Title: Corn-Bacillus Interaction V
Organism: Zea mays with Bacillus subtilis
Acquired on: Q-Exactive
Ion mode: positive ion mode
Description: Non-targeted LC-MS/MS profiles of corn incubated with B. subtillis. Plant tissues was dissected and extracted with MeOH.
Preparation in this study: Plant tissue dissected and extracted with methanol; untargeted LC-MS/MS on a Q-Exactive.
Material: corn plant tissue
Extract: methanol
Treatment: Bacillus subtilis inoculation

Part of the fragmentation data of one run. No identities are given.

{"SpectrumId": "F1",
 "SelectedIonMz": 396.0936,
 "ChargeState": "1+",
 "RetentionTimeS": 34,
 "mz_values": [98.9755, 110.9764, 116.9871, 128.9859, 138.0554, 140.0683, 146.9982, 150.0568, 160.0391, 161.0226, 166.0519, 185.0423, 193.0631, 219.0177, 231.0266, 231.0475, 232.0547, 237.0280, 368.0658, 396.0918],
 "intensity_values": [10, 4, 5, 7, 6, 7, 5, 5, 4, 6, 5, 23, 5, 29, 4, 100, 11, 36, 6, 79]}

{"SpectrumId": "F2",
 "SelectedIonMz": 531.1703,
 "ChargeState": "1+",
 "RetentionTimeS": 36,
 "mz_values": [94.0264, 112.0369, 188.0318, 204.0632, 205.0665, 229.0584, 259.0686, 260.0721, 277.0791, 278.0822],
 "intensity_values": [5, 22, 10, 66, 7, 9, 48, 7, 100, 15]}

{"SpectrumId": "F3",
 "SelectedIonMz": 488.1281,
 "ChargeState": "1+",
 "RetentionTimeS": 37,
 "mz_values": [94.0264, 112.0369, 188.0318, 204.0632, 205.0666, 229.0583, 259.0686, 260.0712, 277.0790, 278.0823],
 "intensity_values": [9, 27, 13, 100, 12, 7, 33, 4, 71, 11]}

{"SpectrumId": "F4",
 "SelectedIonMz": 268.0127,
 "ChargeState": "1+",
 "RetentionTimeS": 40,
 "mz_values": [84.9598, 116.9662, 130.9818, 136.0618, 155.0016, 157.0174, 158.9967, 164.0167, 167.0165, 168.9813, 173.0122, 175.0280, 180.0114, 182.0272, 182.9963, 186.9914, 191.0227, 196.9922, 201.0069, 205.0019, 219.0176, 226.9868, 237.0288, 244.9966, 250.9668, 263.0071, 264.0114, 268.0129],
 "intensity_values": [21, 17, 40, 22, 38, 8, 13, 12, 8, 10, 70, 15, 29, 7, 14, 42, 12, 14, 41, 25, 63, 8, 16, 72, 9, 100, 10, 10]}

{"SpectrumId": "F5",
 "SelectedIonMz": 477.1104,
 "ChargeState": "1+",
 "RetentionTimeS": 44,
 "mz_values": [140.0698, 161.0210, 162.0265, 192.0653, 193.0497, 330.0998, 331.0782, 332.0867, 340.0793, 386.0901, 404.0433, 404.0953, 405.0991],
 "intensity_values": [6, 62, 6, 4, 7, 6, 26, 4, 14, 5, 5, 100, 32]}

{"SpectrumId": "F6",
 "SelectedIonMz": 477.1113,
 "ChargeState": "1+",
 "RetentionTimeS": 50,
 "mz_values": [133.0622, 161.0210, 162.0263, 192.0657, 193.0480, 234.0415, 294.0777, 312.0886, 330.0943, 331.0851, 332.0874, 340.0792, 341.0895, 368.0810, 386.0862, 404.0953, 405.0980, 477.1106],
 "intensity_values": [5, 81, 8, 7, 13, 9, 8, 6, 18, 41, 6, 40, 7, 7, 11, 100, 23, 13]}

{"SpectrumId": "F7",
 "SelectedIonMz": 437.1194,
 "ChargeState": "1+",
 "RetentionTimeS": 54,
 "mz_values": [110.0613, 138.0549, 139.0406, 150.0552, 152.0707, 163.0392, 166.0499, 203.0729, 208.0606, 216.0687, 227.1294, 230.0812, 244.0633, 258.0325, 258.0758, 262.1086, 276.0857, 289.0875, 290.1026, 291.1092, 300.0899, 302.1068, 314.0706, 317.0816, 318.0974, 331.0981, 336.1080, 346.0973],
 "intensity_values": [15, 41, 12, 15, 27, 22, 100, 9, 31, 12, 11, 16, 9, 10, 38, 14, 17, 9, 41, 11, 10, 12, 13, 10, 35, 10, 14, 11]}

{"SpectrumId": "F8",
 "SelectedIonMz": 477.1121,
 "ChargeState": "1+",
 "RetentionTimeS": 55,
 "mz_values": [140.0708, 160.0390, 161.0209, 162.0255, 193.0492, 234.0406, 257.0826, 266.0638, 283.9879, 310.0330, 312.0897, 313.0699, 330.1008, 331.0844, 340.0789, 341.0852, 342.0997, 368.0802, 386.0905, 404.0948, 405.0977, 441.0900],
 "intensity_values": [4, 5, 68, 7, 7, 7, 4, 59, 4, 4, 5, 6, 21, 17, 30, 5, 14, 7, 7, 100, 25, 26]}

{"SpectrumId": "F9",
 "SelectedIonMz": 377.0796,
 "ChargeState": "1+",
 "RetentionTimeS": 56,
 "mz_values": [85.0294, 98.9762, 140.0362, 147.0442, 152.0343, 156.1022, 158.9988, 163.0390, 169.0281, 173.0152, 177.0093, 180.0291, 181.0351, 185.0212, 197.0448, 198.0394, 199.0628, 215.0526, 219.0210, 233.0270, 237.0317, 291.0750, 309.0852, 333.0910, 359.0810, 377.0845],
 "intensity_values": [8, 6, 6, 19, 28, 12, 10, 25, 8, 9, 6, 100, 10, 16, 9, 29, 8, 35, 7, 17, 6, 19, 27, 6, 6, 53]}

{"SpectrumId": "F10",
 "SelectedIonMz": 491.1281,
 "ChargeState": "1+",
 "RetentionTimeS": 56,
 "mz_values": [161.0209, 168.0315, 168.0666, 192.0634, 329.0885, 330.0950, 418.1107, 419.1142],
 "intensity_values": [32, 7, 5, 11, 6, 26, 100, 19]}

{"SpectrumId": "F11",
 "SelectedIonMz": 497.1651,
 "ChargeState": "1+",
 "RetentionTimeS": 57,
 "mz_values": [99.0917, 121.0738, 161.0237, 163.0411, 188.0321, 286.0870, 286.1159, 287.1191],
 "intensity_values": [32, 45, 8, 7, 26, 6, 100, 20]}

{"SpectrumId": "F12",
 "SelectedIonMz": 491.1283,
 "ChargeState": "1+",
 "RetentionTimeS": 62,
 "mz_values": [160.0371, 161.0210, 163.0412, 192.0627, 251.0743, 265.0901, 329.0822, 330.0945, 331.1042, 340.0802, 386.0914, 403.1187, 418.0567, 418.1107, 419.1134, 464.2613, 491.1288],
 "intensity_values": [12, 37, 8, 13, 7, 7, 13, 34, 9, 22, 10, 7, 6, 100, 23, 7, 24]}

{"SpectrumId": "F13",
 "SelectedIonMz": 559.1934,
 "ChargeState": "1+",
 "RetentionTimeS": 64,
 "mz_values": [146.0600, 188.0706, 189.0742, 205.0973],
 "intensity_values": [25, 100, 13, 30]}

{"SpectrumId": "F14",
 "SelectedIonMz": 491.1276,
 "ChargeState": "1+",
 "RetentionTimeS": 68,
 "mz_values": [155.1198, 160.0386, 161.0233, 251.0726, 265.0897, 294.0756, 312.0877, 330.0983, 330.1344, 340.0793, 341.0887, 368.0778, 385.1024, 386.0924, 400.1107, 417.1364, 418.1104, 419.1225, 450.2464, 464.2616, 491.1346],
 "intensity_values": [6, 7, 4, 9, 16, 10, 5, 6, 5, 100, 20, 11, 6, 12, 4, 18, 74, 23, 6, 6, 14]}

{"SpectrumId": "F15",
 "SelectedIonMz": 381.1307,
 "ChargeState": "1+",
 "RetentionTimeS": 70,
 "mz_values": [110.0601, 138.0549, 139.0406, 139.0582, 140.0689, 166.0513, 203.0734, 226.0738, 237.0315, 258.0798, 341.0596],
 "intensity_values": [28, 100, 6, 10, 4, 5, 6, 5, 6, 6, 6]}

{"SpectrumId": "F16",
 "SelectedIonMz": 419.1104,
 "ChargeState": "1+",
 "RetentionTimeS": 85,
 "mz_values": [86.0970, 129.1401, 130.0880, 136.0412, 138.0562, 139.0644, 140.0702, 147.0459, 166.0521, 201.1618, 204.1051, 219.0788, 227.0603, 231.1394, 232.9300, 236.1052, 258.0791, 263.0017, 299.1418, 303.1022, 313.0868, 331.0964, 359.0944, 419.1157],
 "intensity_values": [44, 14, 16, 16, 16, 19, 100, 61, 60, 24, 15, 23, 14, 14, 21, 23, 49, 14, 17, 18, 21, 27, 51, 29]}

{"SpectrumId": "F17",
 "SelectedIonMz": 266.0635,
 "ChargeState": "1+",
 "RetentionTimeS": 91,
 "mz_values": [84.9597, 98.9763, 120.0809, 121.0658, 121.0856, 134.0853, 135.0433, 136.0634, 136.1128, 147.0452, 164.1095, 166.0512, 179.0315, 179.1198, 180.0360, 190.0502, 204.1048, 220.9093, 233.1686, 234.1715, 266.0630],
 "intensity_values": [23, 4, 100, 5, 17, 4, 13, 15, 4, 13, 5, 10, 89, 6, 7, 19, 17, 15, 25, 6, 84]}

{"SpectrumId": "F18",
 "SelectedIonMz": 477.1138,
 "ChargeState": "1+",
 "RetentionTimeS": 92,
 "mz_values": [124.0071, 124.0404, 138.0559, 139.0643, 140.0699, 142.0332, 152.0718, 161.0232, 170.0290, 180.0302, 181.0632, 210.0243, 226.0171, 227.0234, 263.0369, 297.0561, 315.0644, 338.0706, 403.1157, 404.0941, 405.1002, 477.1193],
 "intensity_values": [5, 6, 5, 15, 21, 4, 5, 15, 5, 10, 19, 13, 100, 13, 23, 5, 33, 4, 7, 41, 9, 14]}

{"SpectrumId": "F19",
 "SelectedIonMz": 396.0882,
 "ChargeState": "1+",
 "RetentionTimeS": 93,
 "mz_values": [85.0293, 108.0454, 111.0061, 118.0871, 127.0402, 136.0408, 138.0564, 140.0683, 147.0054, 147.0442, 166.0517, 175.0768, 185.0439, 186.0224, 203.0705, 210.0248, 232.9290, 234.0405, 261.9767, 379.2035, 386.1396, 396.0901],
 "intensity_values": [4, 4, 3, 3, 3, 17, 3, 24, 46, 3, 5, 4, 13, 23, 4, 5, 3, 11, 3, 3, 3, 100]}

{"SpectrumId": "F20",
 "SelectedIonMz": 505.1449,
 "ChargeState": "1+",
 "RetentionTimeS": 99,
 "mz_values": [85.0291, 160.0371, 164.0345, 166.0521, 192.0650, 248.0574, 282.0757, 297.0879, 329.1160, 340.0856, 367.0966, 385.1014, 409.1100, 417.1266, 418.1296, 455.1054, 456.1118, 505.1522],
 "intensity_values": [5, 41, 25, 6, 4, 13, 5, 4, 12, 23, 13, 25, 5, 100, 26, 27, 7, 40]}

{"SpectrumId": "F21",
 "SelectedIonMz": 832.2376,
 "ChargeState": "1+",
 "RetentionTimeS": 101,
 "mz_values": [185.0426, 188.0317, 350.0846, 351.0880, 366.0794],
 "intensity_values": [4, 6, 100, 15, 10]}

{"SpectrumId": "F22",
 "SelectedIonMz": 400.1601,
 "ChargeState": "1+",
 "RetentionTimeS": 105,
 "mz_values": [123.1168, 145.0285, 163.0390, 164.0424, 177.0546, 202.1073],
 "intensity_values": [6, 6, 100, 12, 6, 20]}

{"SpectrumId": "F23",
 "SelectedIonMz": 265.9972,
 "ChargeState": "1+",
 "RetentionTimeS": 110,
 "mz_values": [84.9598, 102.9702, 120.9808, 136.0618, 170.0193, 216.0247, 224.0131, 226.0091, 227.0124, 234.1349, 244.0194, 247.9863, 265.9968],
 "intensity_values": [88, 19, 8, 27, 7, 9, 5, 100, 5, 10, 32, 16, 30]}

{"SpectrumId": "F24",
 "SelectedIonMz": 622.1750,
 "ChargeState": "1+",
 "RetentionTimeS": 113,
 "mz_values": [132.9886, 137.0233, 138.0282, 138.0566, 147.0441, 166.0499, 203.0733, 287.0543, 288.0578, 299.0601, 315.0540, 329.0715, 338.1025, 339.0933, 340.0934, 356.1125, 357.0678, 357.1220, 374.1230, 375.1337, 399.0377, 604.1653, 605.1818],
 "intensity_values": [7, 72, 6, 7, 22, 15, 5, 26, 10, 7, 6, 7, 10, 21, 6, 100, 11, 24, 49, 13, 7, 11, 5]}

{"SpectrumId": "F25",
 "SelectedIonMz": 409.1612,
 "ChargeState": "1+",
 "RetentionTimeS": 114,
 "mz_values": [147.0443, 162.0242, 203.0552, 203.0728, 231.0681, 239.0251, 246.0799, 247.1005, 248.0561, 257.0365, 262.1132, 263.0910, 265.1098, 274.1073, 277.1062, 278.1084, 288.1268, 300.0864, 301.0959, 316.1233, 332.1164, 333.1446, 334.1478, 360.1139, 377.1347, 378.1427, 392.1412, 409.1602],
 "intensity_values": [21, 13, 15, 9, 8, 10, 10, 11, 13, 5, 8, 21, 5, 23, 23, 10, 5, 46, 11, 12, 8, 79, 18, 11, 48, 10, 13, 100]}

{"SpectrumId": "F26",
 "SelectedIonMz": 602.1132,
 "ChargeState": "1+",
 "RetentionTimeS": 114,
 "mz_values": [119.0492, 131.0015, 147.0440, 148.0473, 149.0124, 150.9915, 158.9966, 160.0370, 169.0262, 177.0073, 231.0112, 239.0233, 248.0527, 249.0559, 264.9865, 270.0287, 282.9968, 287.0545, 294.0277, 312.0381, 339.0856, 356.1131, 377.0471, 396.0586, 436.9868, 454.9974],
 "intensity_values": [5, 6, 53, 11, 5, 10, 7, 8, 15, 8, 30, 7, 100, 13, 8, 6, 4, 19, 8, 5, 5, 16, 12, 5, 4, 8]}

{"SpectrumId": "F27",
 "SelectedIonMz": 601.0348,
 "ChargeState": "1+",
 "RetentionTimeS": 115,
 "mz_values": [86.0965, 112.9908, 119.0491, 131.0016, 147.0440, 148.0476, 149.0123, 150.9914, 158.9967, 166.0500, 169.0024, 169.0284, 177.0074, 178.0498, 179.0531, 196.0607, 221.0163, 231.0113, 239.0231, 245.1899, 248.0527, 257.0325, 264.9864, 282.9969, 375.1255, 377.0536, 436.9887, 454.9980],
 "intensity_values": [14, 7, 10, 14, 100, 11, 11, 21, 15, 18, 7, 10, 17, 39, 7, 19, 6, 18, 18, 6, 75, 9, 22, 11, 8, 9, 10, 30]}

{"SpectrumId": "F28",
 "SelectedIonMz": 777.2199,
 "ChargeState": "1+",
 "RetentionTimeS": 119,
 "mz_values": [110.0600, 123.0440, 137.0471, 138.0551, 153.0544, 166.0499, 167.0533, 181.0368, 194.0447, 195.0483, 196.0604, 197.0637, 212.0553, 213.0587, 224.0553, 225.0591, 242.0658],
 "intensity_values": [5, 5, 5, 4, 5, 88, 8, 12, 100, 11, 59, 6, 38, 4, 95, 12, 21]}

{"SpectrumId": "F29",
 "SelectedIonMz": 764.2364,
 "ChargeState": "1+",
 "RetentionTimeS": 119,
 "mz_values": [85.0285, 138.0549, 166.0498, 167.0533, 194.0447, 195.0482, 212.0552, 213.0586],
 "intensity_values": [5, 5, 90, 8, 100, 11, 63, 7]}

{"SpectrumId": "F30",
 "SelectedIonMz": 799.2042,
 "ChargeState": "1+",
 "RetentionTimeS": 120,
 "mz_values": [166.0499, 185.0420, 186.0455, 191.0551, 203.0524, 209.9848, 231.0475, 266.9817, 396.0900, 426.1006, 427.1038],
 "intensity_values": [4, 91, 6, 15, 19, 5, 51, 5, 15, 100, 21]}

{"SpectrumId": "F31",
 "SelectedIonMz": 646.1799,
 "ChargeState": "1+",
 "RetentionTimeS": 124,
 "mz_values": [110.0601, 128.0706, 287.0545, 288.0579],
 "intensity_values": [17, 4, 100, 18]}

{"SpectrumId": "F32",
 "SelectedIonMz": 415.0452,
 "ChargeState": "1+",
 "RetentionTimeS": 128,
 "mz_values": [84.9598, 102.9702, 120.9807, 123.1168, 159.0652, 185.0123, 194.0126, 212.0231, 214.0148, 215.0225, 216.1231, 222.9917, 224.0229, 228.0178, 240.0178, 241.0016, 241.0237, 242.0332, 250.0015, 258.0282, 268.0125, 269.0167, 286.0226, 369.0394, 387.0500, 415.0447],
 "intensity_values": [100, 19, 6, 6, 5, 5, 8, 7, 4, 9, 21, 18, 6, 5, 44, 24, 6, 7, 6, 34, 58, 7, 23, 6, 10, 11]}

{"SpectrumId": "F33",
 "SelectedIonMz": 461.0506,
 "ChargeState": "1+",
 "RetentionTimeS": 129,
 "mz_values": [84.9598, 102.9702, 120.9808, 166.0499, 185.0117, 194.0123, 194.0475, 206.0125, 208.9995, 211.0725, 212.0229, 214.0155, 215.0226, 224.0231, 225.0300, 227.0099, 228.0179, 240.0178, 241.0278, 242.0333, 258.0282, 268.0121, 277.9966, 279.0050, 296.0069, 301.0698, 369.0396, 387.0498],
 "intensity_values": [92, 17, 8, 29, 7, 18, 7, 8, 18, 11, 20, 9, 12, 73, 8, 9, 17, 55, 12, 41, 42, 15, 65, 8, 46, 100, 8, 14]}

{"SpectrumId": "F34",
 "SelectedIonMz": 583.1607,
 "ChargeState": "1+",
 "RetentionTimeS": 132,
 "mz_values": [137.0234, 179.0339, 205.0493, 219.0295, 229.0498, 231.0289, 249.0398, 257.0443, 261.0394, 271.0601, 273.0435, 275.0553, 285.0436, 287.0588, 291.0495, 309.0601, 311.0593, 315.0544, 329.0653, 333.0656, 347.0764, 359.0764, 377.0876, 378.0918, 395.0993, 493.1124, 511.1242, 515.2631],
 "intensity_values": [100, 30, 11, 11, 9, 13, 14, 10, 19, 10, 9, 10, 23, 11, 16, 10, 11, 25, 21, 17, 12, 35, 62, 13, 28, 11, 21, 16]}

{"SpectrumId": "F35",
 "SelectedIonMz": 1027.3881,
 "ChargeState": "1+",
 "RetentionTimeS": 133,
 "mz_values": [265.0852, 287.0544, 288.0577, 493.2805, 494.2836, 535.1077, 536.1113],
 "intensity_values": [9, 100, 15, 53, 18, 22, 6]}

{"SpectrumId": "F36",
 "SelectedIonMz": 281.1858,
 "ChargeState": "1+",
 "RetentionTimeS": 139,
 "mz_values": [81.0711, 84.9610, 89.0606, 121.0302, 138.0808, 167.1210, 208.1360, 217.0788, 235.1852, 239.0893, 240.0972, 263.1494, 263.1803, 264.1789],
 "intensity_values": [6, 13, 4, 11, 5, 12, 5, 6, 9, 17, 12, 6, 100, 18]}

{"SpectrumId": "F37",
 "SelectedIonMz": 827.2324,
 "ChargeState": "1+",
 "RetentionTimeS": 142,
 "mz_values": [95.0103, 96.0182, 97.0260, 113.0209, 114.0290, 125.0209, 127.0365, 128.0443, 141.0522, 156.0392, 157.0472, 158.0550, 169.0470, 185.0419, 186.0496, 218.0417, 230.0423, 231.0473, 246.0370, 260.0526, 266.9817, 277.0549, 379.0872, 380.0912, 409.0978, 410.1028, 440.1161, 441.1194],
 "intensity_values": [13, 15, 14, 17, 6, 12, 11, 13, 14, 5, 18, 9, 27, 35, 13, 5, 14, 32, 29, 9, 6, 6, 39, 8, 100, 31, 28, 5]}

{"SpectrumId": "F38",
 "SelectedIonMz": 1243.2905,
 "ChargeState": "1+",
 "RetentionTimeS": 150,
 "mz_values": [287.0593, 331.0991, 633.1424, 634.1455, 635.1531],
 "intensity_values": [10, 19, 100, 31, 5]}

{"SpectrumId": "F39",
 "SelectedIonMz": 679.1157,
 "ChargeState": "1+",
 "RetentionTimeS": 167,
 "mz_values": [89.0604, 299.0541, 367.0115, 373.0236, 375.0392, 383.0135, 385.0228, 386.0264, 389.0184, 401.0181, 402.0211, 403.0338, 404.0368, 407.0365, 413.0172, 419.0277, 421.0442, 431.0287, 441.0501, 451.0414, 459.0674, 469.0450, 470.0492, 487.0545, 488.0554, 529.0753],
 "intensity_values": [4, 8, 7, 7, 7, 5, 59, 12, 14, 46, 11, 100, 19, 5, 9, 16, 15, 9, 7, 4, 4, 19, 7, 17, 7, 4]}

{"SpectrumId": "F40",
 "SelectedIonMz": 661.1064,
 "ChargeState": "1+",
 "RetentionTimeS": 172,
 "mz_values": [137.0243, 367.0182, 375.0446, 385.0234, 386.0353, 389.0180, 390.0284, 395.0150, 396.0177, 401.0222, 403.0339, 404.0367, 407.0353, 413.0183, 414.0196, 415.0356, 421.0432, 431.0288, 432.0342, 469.0429, 487.0548, 488.0584, 633.1246],
 "intensity_values": [6, 7, 11, 58, 10, 41, 8, 30, 7, 7, 100, 26, 10, 64, 13, 8, 13, 66, 18, 17, 56, 19, 10]}

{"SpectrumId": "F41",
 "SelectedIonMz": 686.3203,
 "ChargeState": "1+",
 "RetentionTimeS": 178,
 "mz_values": [84.0808, 100.0762, 119.0492, 120.0584, 153.1021, 155.1200, 184.1471, 229.1701, 247.0770, 265.0857, 266.0885, 385.0264, 403.0424, 417.0547, 419.2032, 448.2215, 449.2300, 462.2481, 464.2179, 493.2454, 493.2916, 503.2650, 504.2655, 505.2758, 521.2854, 548.2862, 549.2930, 686.3298],
 "intensity_values": [23, 5, 24, 12, 22, 15, 16, 11, 4, 100, 21, 5, 15, 6, 10, 23, 5, 13, 5, 7, 5, 73, 21, 5, 11, 31, 22, 14]}

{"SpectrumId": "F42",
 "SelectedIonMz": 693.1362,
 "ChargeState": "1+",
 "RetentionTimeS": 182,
 "mz_values": [221.0936, 367.0160, 375.0455, 383.0148, 385.0229, 386.0342, 389.0235, 397.0317, 399.0389, 400.0482, 401.0178, 403.0340, 404.0365, 409.0314, 415.0348, 417.0495, 418.0558, 419.0381, 421.0429, 427.0331, 433.0519, 435.0684, 445.0452, 457.0514, 469.0434, 483.0605, 501.0711, 502.0829],
 "intensity_values": [11, 7, 9, 8, 55, 11, 14, 9, 43, 9, 47, 100, 21, 9, 23, 77, 14, 11, 18, 15, 9, 11, 19, 5, 20, 23, 31, 5]}

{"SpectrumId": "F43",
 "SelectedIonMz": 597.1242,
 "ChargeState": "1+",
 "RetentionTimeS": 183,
 "mz_values": [85.0285, 165.0160, 166.0499, 194.0471, 299.0567, 300.0618, 309.0367, 321.0375, 333.0421, 347.0208, 348.0302, 349.0312, 350.0406, 414.0987, 451.0641, 452.0675, 453.0775],
 "intensity_values": [22, 21, 21, 4, 13, 8, 14, 17, 8, 4, 15, 22, 4, 10, 100, 26, 18]}

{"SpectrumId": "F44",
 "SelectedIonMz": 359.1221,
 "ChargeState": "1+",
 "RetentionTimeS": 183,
 "mz_values": [146.0577, 156.1020, 166.0500, 178.0839, 196.0941, 221.0697, 221.0899, 222.0932, 222.1492],
 "intensity_values": [40, 10, 6, 31, 7, 5, 100, 12, 5]}

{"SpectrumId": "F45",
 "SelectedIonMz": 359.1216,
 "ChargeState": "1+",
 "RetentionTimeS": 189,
 "mz_values": [98.0612, 106.0511, 119.0866, 121.1026, 146.0596, 156.1039, 163.1137, 173.0985, 178.0865, 187.1343, 191.1086, 196.0970, 221.0899, 222.0972, 314.1996, 342.1021],
 "intensity_values": [4, 19, 8, 4, 26, 10, 9, 4, 17, 4, 7, 9, 100, 10, 7, 7]}

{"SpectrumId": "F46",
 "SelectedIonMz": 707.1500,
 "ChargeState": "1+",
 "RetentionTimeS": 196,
 "mz_values": [381.0344, 397.0290, 399.0390, 400.0497, 403.0416, 411.0464, 415.0331, 416.0462, 417.0493, 418.0539, 433.0433, 435.0610, 455.0740, 483.0595, 497.0851, 501.0788, 525.2491, 527.2740, 570.2791],
 "intensity_values": [6, 6, 45, 9, 14, 6, 38, 8, 100, 19, 14, 14, 8, 16, 7, 9, 14, 7, 9]}

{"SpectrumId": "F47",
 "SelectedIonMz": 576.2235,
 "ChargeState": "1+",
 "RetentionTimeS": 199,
 "mz_values": [85.0294, 234.0977, 262.0896, 263.0774, 280.1001, 294.1153, 299.0539, 301.1064, 308.0947, 312.1255, 319.1166, 325.0756, 337.1211, 338.1247, 346.1109, 365.1173, 369.1474, 370.1582, 395.0753, 397.1428, 398.1463, 413.0878, 429.1691, 430.1718, 431.1057, 501.1899, 502.1943, 544.2018],
 "intensity_values": [14, 7, 23, 18, 16, 10, 23, 8, 9, 13, 20, 8, 64, 14, 11, 17, 37, 7, 18, 38, 11, 21, 100, 25, 12, 36, 11, 7]}

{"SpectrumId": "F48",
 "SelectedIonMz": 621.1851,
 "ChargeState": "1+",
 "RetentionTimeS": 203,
 "mz_values": [85.0286, 287.0258, 287.0545, 288.0579, 313.0699, 314.0732, 325.0707, 327.0916, 329.0643, 341.0655, 343.0815, 344.0848, 353.0657, 355.0871, 357.0962, 379.0878, 383.0758, 397.0919, 399.0705, 415.1017, 425.0863, 426.0912, 439.1108, 443.0967, 444.0991, 457.1147, 475.1234, 476.1266],
 "intensity_values": [10, 5, 100, 19, 32, 6, 12, 6, 14, 7, 95, 23, 21, 6, 7, 4, 9, 8, 10, 16, 21, 7, 5, 43, 12, 9, 24, 7]}

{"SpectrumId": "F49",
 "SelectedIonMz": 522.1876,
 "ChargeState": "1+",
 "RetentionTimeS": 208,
 "mz_values": [279.0758, 280.0873, 293.0970, 295.1068, 339.0984, 353.1128, 367.0927, 368.0988, 369.1067, 399.1188, 400.1224],
 "intensity_values": [6, 4, 5, 13, 10, 6, 13, 7, 9, 100, 28]}

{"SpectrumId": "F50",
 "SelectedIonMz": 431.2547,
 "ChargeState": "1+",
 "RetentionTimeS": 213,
 "mz_values": [140.0697, 245.1312, 259.1116, 260.1157, 273.1230, 274.1302, 275.1364, 287.1427, 299.0590, 313.0732, 391.1547, 395.0821, 416.2342, 431.2540],
 "intensity_values": [1, 1, 2, 1, 9, 11, 3, 2, 1, 1, 1, 2, 1, 100]}

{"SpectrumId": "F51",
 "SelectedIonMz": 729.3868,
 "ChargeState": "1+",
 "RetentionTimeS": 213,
 "mz_values": [84.0816, 91.0548, 112.1130, 129.1398, 143.8902, 263.1784, 281.0848, 363.1357, 364.1242, 435.2014, 436.2011, 567.3730, 590.7849, 655.0427, 729.3854],
 "intensity_values": [2, 2, 2, 2, 2, 2, 4, 2, 4, 3, 3, 2, 2, 2, 100]}
